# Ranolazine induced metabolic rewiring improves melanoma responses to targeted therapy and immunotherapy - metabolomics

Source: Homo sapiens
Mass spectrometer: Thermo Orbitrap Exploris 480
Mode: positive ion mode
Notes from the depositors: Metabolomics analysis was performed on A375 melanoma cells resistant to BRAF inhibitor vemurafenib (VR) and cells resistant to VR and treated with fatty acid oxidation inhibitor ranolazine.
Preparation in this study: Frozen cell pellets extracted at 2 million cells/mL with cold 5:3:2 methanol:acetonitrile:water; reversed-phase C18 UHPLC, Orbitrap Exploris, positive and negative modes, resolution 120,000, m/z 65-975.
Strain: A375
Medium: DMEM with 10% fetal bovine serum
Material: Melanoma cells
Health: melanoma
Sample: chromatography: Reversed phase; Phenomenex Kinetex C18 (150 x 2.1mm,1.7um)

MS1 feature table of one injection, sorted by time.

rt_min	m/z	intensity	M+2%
0.43	187.152	4.0e4	-
0.43	102.034	5.9e5	-
0.43	159.965	6.9e4	-
0.43	159.102	5.0e4	-
0.43	190.993	4.1e4	-
0.44	142.086	5.6e4	-
0.44	102.536	5.3e4	-
0.45	98.513	6.9e4	-
0.45	84.028	5.0e4	-
0.45	187.096	4.4e4	-
0.45	253.180	3.9e4	-
0.45	359.149	3.9e4	-
0.45	136.062	6.1e4	-
0.46	88.023	5.6e4	-
0.46	85.065	4.8e4	-
0.46	225.911	4.0e4	-
0.46	137.096	3.9e4	-
0.46	140.068	4.5e4	-
0.47	110.522	1.1e5	-
0.47	214.180	5.5e4	-
0.47	183.988	5.5e4	-
0.48	186.993	9.7e4	-
0.48	606.920	5.3e4	-
0.48	199.997	4.6e4	-
0.48	185.117	4.0e4	-
0.50	225.060	3.9e4	-
0.50	310.113	4.9e4	-
0.51	98.060	5.6e4	-
0.52	236.939	8.7e4	-
0.53	97.040	3.9e4	-
0.54	88.023	5.8e4	-
0.54	215.164	4.9e4	-
0.54	114.091	4.6e4	-
0.54	242.211	4.0e4	-
0.55	110.522	9.2e4	-
0.55	171.102	5.8e4	-
0.55	157.086	5.4e4	-
0.55	183.988	5.3e4	-
0.55	185.117	5.0e4	-
0.55	270.243	5.2e4	-
0.55	406.241	4.3e4	-
0.55	198.149	3.9e4	-
0.56	99.014	2.3e5	-
0.56	251.201	4.0e4	-
0.57	166.084	5.8e4	-
0.57	208.131	4.7e4	-
0.57	204.967	4.2e4	-
0.57	257.968	4.0e4	-
0.58	130.008	4.3e5	-
0.58	143.040	3.4e5	-
0.58	94.546	3.2e5	-
0.58	74.032	3.2e5	-
0.58	176.013	2.4e5	-
0.58	120.024	1.8e5	-
0.58	148.019	1.6e5	-
0.58	207.985	1.5e5	-
0.58	172.018	1.2e5	-
0.58	198.001	9.4e4	-
0.58	199.029	7.8e4	-
0.58	102.013	6.7e4	-
0.58	146.081	5.3e4	-
0.58	163.018	4.3e4	-
0.58	100.011	1.6e5	-
0.58	215.993	6.5e4	-
0.58	111.519	6.0e4	-
0.58	106.992	5.2e4	-
0.58	185.983	5.2e4	-
0.58	179.990	5.0e4	-
0.58	85.029	4.7e4	-
0.59	91.542	2.2e5	-
0.59	250.961	1.4e5	-
0.59	111.010	1.0e5	-
0.59	84.038	9.9e4	-
0.59	97.055	8.8e4	-
0.59	91.006	8.3e4	-
0.59	227.945	6.4e4	-
0.59	149.953	5.3e4	-
0.59	95.546	4.5e4	-
0.59	92.041	4.1e4	-
0.59	128.019	8.2e5	16
0.59	110.009	7.7e5	13
0.59	74.033	4.1e5	-
0.59	89.545	2.8e5	-
0.59	82.014	1.7e5	-
0.59	233.618	1.4e5	-
0.59	169.046	1.4e5	-
0.59	91.045	1.2e5	-
0.59	71.529	1.2e5	-
0.59	242.000	1.0e5	-
0.59	242.623	8.9e4	-
0.59	156.051	8.0e4	-
0.59	112.112	6.9e4	-
0.59	168.051	6.4e4	-
0.59	103.050	6.4e4	-
0.59	203.007	4.2e4	-
0.59	65.073	3.9e4	-
0.60	83.039	7.4e5	-
0.60	102.553	7.2e5	-
0.60	123.040	6.2e5	14
0.60	95.044	5.9e5	-
